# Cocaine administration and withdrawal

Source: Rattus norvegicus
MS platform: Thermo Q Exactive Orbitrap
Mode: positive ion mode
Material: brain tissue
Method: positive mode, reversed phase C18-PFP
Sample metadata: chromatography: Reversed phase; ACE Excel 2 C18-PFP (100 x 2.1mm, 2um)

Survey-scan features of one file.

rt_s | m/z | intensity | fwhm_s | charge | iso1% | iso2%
260 | 960.2 | 6.5e4 | 2 | - | - | -
260 | 938.4 | 6.4e4 | 4 | - | - | -
260 | 561.6 | 5.6e4 | 2 | 1 | 58 | -
260 | 974.8 | 4.8e4 | 4 | - | - | -
260 | 844.9 | 4.6e4 | 3 | - | - | -
260 | 869.4 | 4.3e4 | 4 | - | - | -
260 | 117.2 | 3.8e4 | 9 | - | - | -
260 | 827.1 | 3.5e4 | 2 | - | - | -
260 | 949.7 | 3.4e4 | 2 | - | - | -
260 | 934.5 | 6.7e4 | 2 | - | - | -
260 | 549.9 | 6.6e4 | 3 | 1 | 25 | -
260 | 999.7 | 5.2e4 | 2 | - | - | -
260 | 874.5 | 5.1e4 | 3 | - | - | -
260 | 206.9 | 5.0e4 | 29 | - | - | -
260 | 840.1 | 4.8e4 | 6 | - | - | -
260 | 943.7 | 4.3e4 | 4 | 1 | 76 | -
260 | 556.5 | 3.6e4 | 2 | - | - | -
260 | 561.0 | 3.2e4 | 3 | - | - | -
261 | 970.6 | 1.3e5 | 2 | - | - | -
261 | 796.7 | 6.7e4 | 3 | - | - | -
261 | 576.2 | 6.7e4 | 2 | - | - | -
261 | 988.6 | 5.8e4 | 2 | - | - | -
261 | 583.4 | 5.4e4 | 2 | 1 | 33 | -
261 | 845.7 | 5.3e4 | 3 | - | - | -
261 | 969.4 | 4.8e4 | 3 | - | - | -
261 | 564.6 | 4.7e4 | 2 | - | - | -
261 | 570.4 | 4.4e4 | 3 | - | - | -
261 | 863.7 | 4.3e4 | 3 | - | - | -
261 | 577.2 | 4.2e4 | 2 | 1 | 37 | -
261 | 231.1 | 4.2e4 | 3 | - | - | -
261 | 945.3 | 4.0e4 | 1 | 1 | 85 | -
261 | 905.9 | 3.4e4 | 6 | - | - | -
261 | 764.7 | 3.3e4 | 3 | - | - | -
261 | 565.3 | 3.2e4 | 4 | - | - | -
261 | 995.6 | 1.1e5 | 2 | - | - | -
261 | 975.6 | 6.4e4 | 2 | - | - | -
261 | 824.7 | 6.0e4 | 5 | - | - | -
261 | 939.7 | 4.5e4 | 4 | - | - | -
261 | 886.5 | 3.1e4 | 2 | - | - | -
262 | 856.4 | 7.8e4 | 3 | - | - | -
262 | 242.0 | 6.0e4 | 3 | - | - | -
262 | 870.4 | 5.2e4 | 3 | - | - | -
262 | 985.3 | 4.3e4 | 6 | - | - | -
262 | 866.8 | 3.5e4 | 5 | - | - | -
262 | 935.7 | 3.4e4 | 3 | - | - | -
262 | 452.4 | 2.8e4 | 4 | - | - | -
262 | 922.0 | 1.2e5 | 3 | 1 | 32 | -
262 | 976.7 | 1.1e5 | 7 | - | - | -
262 | 986.6 | 1.1e5 | 5 | - | - | -
262 | 933.2 | 8.5e4 | 5 | - | - | -
262 | 585.2 | 7.1e4 | 2 | - | - | -
262 | 763.6 | 6.5e4 | 2 | - | - | -
262 | 579.6 | 5.7e4 | 2 | - | - | -
262 | 921.0 | 5.6e4 | 4 | - | - | -
262 | 994.6 | 4.8e4 | 5 | - | - | -
262 | 453.5 | 3.7e4 | 3 | - | - | -
262 | 330.1 | 3.7e4 | 7 | - | - | -
262 | 951.9 | 3.6e4 | 3 | - | - | -
263 | 914.3 | 1.1e5 | 4 | - | - | -
263 | 454.4 | 8.0e4 | 6 | 1 | 45 | 22
263 | 927.4 | 6.6e4 | 3 | 1 | 86 | -
263 | 929.3 | 6.5e4 | 4 | 1 | 66 | -
263 | 906.5 | 6.2e4 | 4 | 1 | 53 | -
263 | 998.0 | 5.3e4 | 3 | - | - | -
263 | 996.6 | 5.2e4 | 3 | - | - | -
263 | 926.6 | 5.1e4 | 3 | - | - | -
263 | 759.5 | 4.3e4 | 3 | - | - | -
263 | 696.5 | 4.0e4 | 3 | - | - | -
263 | 746.1 | 3.7e4 | 3 | - | - | -
263 | 590.8 | 3.5e4 | 4 | - | - | -
263 | 767.8 | 3.2e4 | 4 | - | - | -
263 | 611.1 | 8.6e4 | 2 | - | - | -
263 | 831.4 | 8.6e4 | 2 | 1 | 53 | -
263 | 986.0 | 6.7e4 | 4 | - | - | -
263 | 981.2 | 6.3e4 | 2 | - | - | -
263 | 860.4 | 6.3e4 | 2 | - | - | -
263 | 613.0 | 5.7e4 | 2 | - | - | -
263 | 600.0 | 5.1e4 | 2 | - | - | -
263 | 605.4 | 4.8e4 | 2 | - | - | -
263 | 175.0 | 4.4e4 | 55 | - | - | -
263 | 780.2 | 4.3e4 | 3 | - | - | -
263 | 950.5 | 3.9e4 | 7 | - | - | -
263 | 959.7 | 3.4e4 | 6 | - | - | -
263 | 778.4 | 3.3e4 | 3 | - | - | -
263 | 974.3 | 3.3e4 | 4 | - | - | -
263 | 936.8 | 3.3e4 | 5 | - | - | -
263 | 593.9 | 3.2e4 | 4 | 1 | 50 | -
264 | 871.0 | 8.5e4 | 4 | - | - | -
264 | 963.6 | 5.6e4 | 4 | - | - | -
264 | 606.4 | 4.9e4 | 2 | 1 | 27 | -
264 | 463.1 | 4.8e4 | 2 | - | - | -
264 | 464.3 | 4.4e4 | 2 | - | - | -
264 | 960.7 | 3.7e4 | 4 | - | - | -
264 | 614.9 | 3.6e4 | 3 | - | - | -
264 | 450.2 | 3.3e4 | 2 | - | - | -
264 | 474.0 | 8.1e4 | 2 | - | - | -
264 | 620.3 | 4.9e4 | 2 | - | - | -
264 | 958.0 | 4.8e4 | 3 | - | - | -
264 | 469.7 | 4.7e4 | 2 | - | - | -
264 | 614.1 | 3.9e4 | 3 | - | - | -
